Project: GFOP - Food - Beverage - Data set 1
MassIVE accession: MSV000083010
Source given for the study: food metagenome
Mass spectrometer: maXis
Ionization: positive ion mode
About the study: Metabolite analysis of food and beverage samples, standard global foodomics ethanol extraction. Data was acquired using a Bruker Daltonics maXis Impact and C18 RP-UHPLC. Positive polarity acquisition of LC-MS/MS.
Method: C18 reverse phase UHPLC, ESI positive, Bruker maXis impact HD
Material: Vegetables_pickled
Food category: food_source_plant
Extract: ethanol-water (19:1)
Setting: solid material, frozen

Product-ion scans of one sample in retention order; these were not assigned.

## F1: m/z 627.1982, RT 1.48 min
# m/z (Th), relative abundance
166.0870, 54
222.0440, 55
240.0548, 150
295.1310, 58
305.0799, 54
333.0726, 163
351.0865, 999
352.0853, 149
353.0957, 48
369.0979, 212
370.1017, 39
498.1540, 117
624.0347, 273
627.1960, 108

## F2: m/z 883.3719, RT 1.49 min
# m/z (Th), relative abundance
120.0812, 29
166.0860, 201
278.1012, 26
295.1288, 999
296.1320, 172

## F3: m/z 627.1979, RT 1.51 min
# m/z (Th), relative abundance
166.0861, 54
222.0450, 51
240.0536, 152
295.1298, 92
315.0692, 42
333.0774, 144
351.0855, 999
352.0878, 136
369.0981, 160
370.1005, 41
498.1581, 80
624.0328, 265
625.0370, 40
627.1942, 132

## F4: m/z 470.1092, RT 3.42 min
# m/z (Th), relative abundance
130.0487, 269
130.9988, 53
131.0444, 160
145.0600, 504
148.0246, 90
177.0332, 999
178.0342, 81
179.0305, 56
181.0631, 55
202.0506, 52
231.0421, 130
251.0528, 74
288.0635, 85
306.0771, 118

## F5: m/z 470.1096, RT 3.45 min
# m/z (Th), relative abundance
104.9872, 65
113.0435, 95
130.0499, 306
131.0472, 204
145.0612, 470
148.0244, 155
177.0314, 999
181.0618, 88
211.0217, 87
231.0457, 68
251.0505, 118
288.0621, 133
306.0744, 97
380.0912, 91

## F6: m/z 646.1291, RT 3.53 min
# m/z (Th), relative abundance
127.0383, 56
303.0494, 324
304.0510, 74
324.0250, 76
325.0352, 95
377.0190, 162
395.0285, 190
403.0508, 51
465.1033, 65
487.0851, 999
488.0907, 124
503.0513, 134
521.0634, 216
622.0242, 86

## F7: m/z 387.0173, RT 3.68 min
# m/z (Th), relative abundance
73.0118, 70
84.0452, 65
103.9758, 69
116.0504, 45
130.0493, 86
136.9536, 158
145.0320, 999
146.0399, 73
147.0360, 48
162.0582, 331
228.0670, 59
274.0714, 122
291.0996, 166

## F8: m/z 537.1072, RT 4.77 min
# m/z (Th), relative abundance
287.0529, 34
305.0112, 43
333.0067, 128
334.0089, 29
375.0537, 999
376.0551, 180
377.0562, 64

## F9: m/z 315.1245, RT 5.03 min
# m/z (Th), relative abundance
105.0321, 109
149.0591, 377
153.0169, 241
165.0171, 70
212.2023, 84
229.0504, 147
245.0444, 100
246.0516, 149
257.0416, 96
273.0423, 106
274.0457, 210
285.0364, 231
302.0426, 999
303.0438, 139

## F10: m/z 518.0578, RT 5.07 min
# m/z (Th), relative abundance
130.0492, 46
133.0139, 36
137.9624, 999
138.9647, 45
139.9578, 129
145.0609, 41
177.0322, 41
191.9711, 39
199.0680, 41
219.0795, 118
232.0511, 43
284.0309, 152
338.0423, 58
413.0758, 168

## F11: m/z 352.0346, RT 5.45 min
# m/z (Th), relative abundance
124.0762, 261
142.0856, 999
143.0904, 39
156.0310, 41
170.0807, 717
171.0830, 47
174.0408, 46
214.0700, 86

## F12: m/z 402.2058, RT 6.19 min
# m/z (Th), relative abundance
113.0429, 83
194.0966, 56
222.0878, 74
252.1373, 71
302.1193, 118
303.1221, 66
331.1147, 43
344.1304, 62
387.1837, 74
402.2085, 999

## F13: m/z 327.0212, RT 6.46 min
# m/z (Th), relative abundance
97.0654, 87
99.0252, 82
101.0425, 53
102.9659, 43
103.9759, 168
104.9830, 100
112.0339, 41
113.0417, 390
129.0354, 112
130.0441, 93
149.0125, 75
211.2042, 47
268.2635, 999
269.2655, 197

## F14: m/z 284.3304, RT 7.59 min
# m/z (Th), relative abundance
149.0124, 40
180.0794, 250
201.0532, 73
284.3317, 999

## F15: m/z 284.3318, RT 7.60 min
# m/z (Th), relative abundance
149.0128, 29
180.0808, 137
201.0530, 52
284.3314, 999

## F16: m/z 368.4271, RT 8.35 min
# m/z (Th), relative abundance
144.1755, 31
156.1749, 62
254.2873, 40
256.3019, 145
368.4257, 999

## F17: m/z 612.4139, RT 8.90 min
# m/z (Th), relative abundance
175.1300, 55
447.2977, 70
612.4120, 999

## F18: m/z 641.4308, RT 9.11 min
# m/z (Th), relative abundance
641.4345, 999

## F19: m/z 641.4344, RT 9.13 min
# m/z (Th), relative abundance
184.0760, 53
641.4357, 999

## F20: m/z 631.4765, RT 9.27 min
# m/z (Th), relative abundance
631.4755, 999
631.7068, 28

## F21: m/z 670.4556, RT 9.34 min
# m/z (Th), relative abundance
184.0698, 52
622.0323, 135
667.4059, 61
670.4536, 999

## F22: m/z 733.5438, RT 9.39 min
# m/z (Th), relative abundance
184.0732, 138
733.5442, 999

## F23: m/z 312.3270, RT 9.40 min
# m/z (Th), relative abundance
88.0761, 117
312.3271, 999

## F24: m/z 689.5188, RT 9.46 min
# m/z (Th), relative abundance
184.0709, 15
185.0780, 15
687.4940, 19
689.5175, 999

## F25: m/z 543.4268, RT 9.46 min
# m/z (Th), relative abundance
528.4733, 32
543.4233, 999

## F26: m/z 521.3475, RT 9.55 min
# m/z (Th), relative abundance
184.0699, 488
195.1001, 295
433.2896, 311
519.3664, 469
521.3458, 999

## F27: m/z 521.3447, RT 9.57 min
# m/z (Th), relative abundance
184.0690, 999
381.3268, 468
521.3447, 476

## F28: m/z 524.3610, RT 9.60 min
# m/z (Th), relative abundance
184.0733, 105
522.5958, 833
524.3626, 999

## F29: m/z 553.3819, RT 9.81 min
# m/z (Th), relative abundance
550.6307, 83
551.6298, 24
553.3826, 999

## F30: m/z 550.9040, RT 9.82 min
# m/z (Th), relative abundance
117.0956, 999

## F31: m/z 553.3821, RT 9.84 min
# m/z (Th), relative abundance
550.6323, 125
551.3535, 20
551.6403, 62
553.3837, 999

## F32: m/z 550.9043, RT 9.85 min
# m/z (Th), relative abundance
550.6274, 999
551.3606, 170

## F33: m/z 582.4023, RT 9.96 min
# m/z (Th), relative abundance
115.1110, 21
173.1552, 52
579.3475, 22
582.4054, 999

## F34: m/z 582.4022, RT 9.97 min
# m/z (Th), relative abundance
173.1567, 13
582.4019, 999

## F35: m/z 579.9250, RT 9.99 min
# m/z (Th), relative abundance
52.5117, 594
173.1523, 999

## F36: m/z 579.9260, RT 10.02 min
# m/z (Th), relative abundance
115.1141, 556
173.1543, 999
429.2866, 342

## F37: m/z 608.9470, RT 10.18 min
# m/z (Th), relative abundance
115.1108, 953
173.1539, 999

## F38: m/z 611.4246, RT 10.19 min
# m/z (Th), relative abundance
115.1118, 12
117.0926, 6
173.1517, 23
231.1969, 7
371.2416, 6
611.4240, 999

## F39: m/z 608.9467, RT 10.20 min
# m/z (Th), relative abundance
115.1122, 999
117.0919, 606
173.1510, 879
231.1970, 383
371.2382, 312
485.3522, 333
605.5460, 361

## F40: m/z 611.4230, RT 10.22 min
# m/z (Th), relative abundance
115.1105, 14
173.1517, 15
611.4238, 999

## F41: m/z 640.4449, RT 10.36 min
# m/z (Th), relative abundance
115.1110, 14
203.0526, 17
284.8169, 13
640.4448, 999

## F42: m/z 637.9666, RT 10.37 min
# m/z (Th), relative abundance
173.1554, 999
203.0508, 498

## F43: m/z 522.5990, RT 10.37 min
# m/z (Th), relative abundance
184.0724, 125
190.8993, 38
270.3193, 62
520.3608, 42
522.5966, 999

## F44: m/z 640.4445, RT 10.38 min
# m/z (Th), relative abundance
115.1108, 14
173.1543, 18
369.2650, 6
632.0841, 6
640.4448, 999

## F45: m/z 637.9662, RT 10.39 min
# m/z (Th), relative abundance
115.1105, 260
117.0921, 189
173.1539, 999
203.0511, 331
231.1992, 412
429.2932, 200
621.4171, 200

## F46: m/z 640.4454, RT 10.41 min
# m/z (Th), relative abundance
115.1142, 8
173.1526, 32
203.0514, 9
640.4441, 999

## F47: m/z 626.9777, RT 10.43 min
# m/z (Th), relative abundance
115.1123, 314
117.0885, 84
173.1528, 270
231.1941, 82
311.2190, 69
427.3023, 68
429.2867, 124
477.9875, 61
479.9940, 63
485.3447, 58
542.0201, 50
623.0312, 185
624.0344, 999
625.0385, 90

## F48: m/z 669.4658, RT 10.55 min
# m/z (Th), relative abundance
173.1521, 32
669.4641, 999

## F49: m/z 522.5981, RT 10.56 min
# m/z (Th), relative abundance
184.0729, 122
190.9040, 63
381.3354, 45
522.5962, 999

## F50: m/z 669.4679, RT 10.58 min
# m/z (Th), relative abundance
115.1153, 9
173.1537, 44
667.3999, 19
669.4669, 999

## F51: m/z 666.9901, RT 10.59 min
# m/z (Th), relative abundance
115.1144, 266
117.0923, 256
173.1508, 999
185.1329, 263
622.0296, 285

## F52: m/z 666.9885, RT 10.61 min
# m/z (Th), relative abundance
115.1108, 622
117.0891, 297
173.1538, 999
185.1297, 225
214.1552, 279
231.1933, 379
622.0265, 259

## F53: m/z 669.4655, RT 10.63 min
# m/z (Th), relative abundance
115.1116, 19
117.0913, 9
173.1553, 18
231.1944, 8
667.4139, 7
669.4660, 999

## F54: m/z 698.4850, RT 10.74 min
# m/z (Th), relative abundance
203.0529, 84
365.1095, 73
698.4887, 999

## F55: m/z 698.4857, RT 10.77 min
# m/z (Th), relative abundance
115.1118, 16
173.1548, 25
203.0510, 20
365.1035, 54
698.4856, 999

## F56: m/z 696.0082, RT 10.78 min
# m/z (Th), relative abundance
115.1122, 882
173.1520, 999
174.1536, 276
190.9041, 463
231.1897, 303
365.1006, 336

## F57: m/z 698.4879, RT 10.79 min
# m/z (Th), relative abundance
115.1118, 12
173.1523, 17
203.0499, 9
231.1988, 6
365.1110, 24
371.2345, 7
698.4875, 999

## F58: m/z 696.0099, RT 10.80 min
# m/z (Th), relative abundance
115.1128, 305
117.0902, 251
173.1562, 999
190.9021, 228
214.1559, 233
365.1040, 441
371.2353, 189
429.2950, 219

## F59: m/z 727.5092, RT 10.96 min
# m/z (Th), relative abundance
115.1125, 26
173.1512, 44
214.1553, 31
727.5067, 999

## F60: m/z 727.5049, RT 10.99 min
# m/z (Th), relative abundance
115.1101, 22
116.1156, 10
173.1532, 35
185.1355, 8
289.2403, 12
371.2420, 12
727.5073, 999
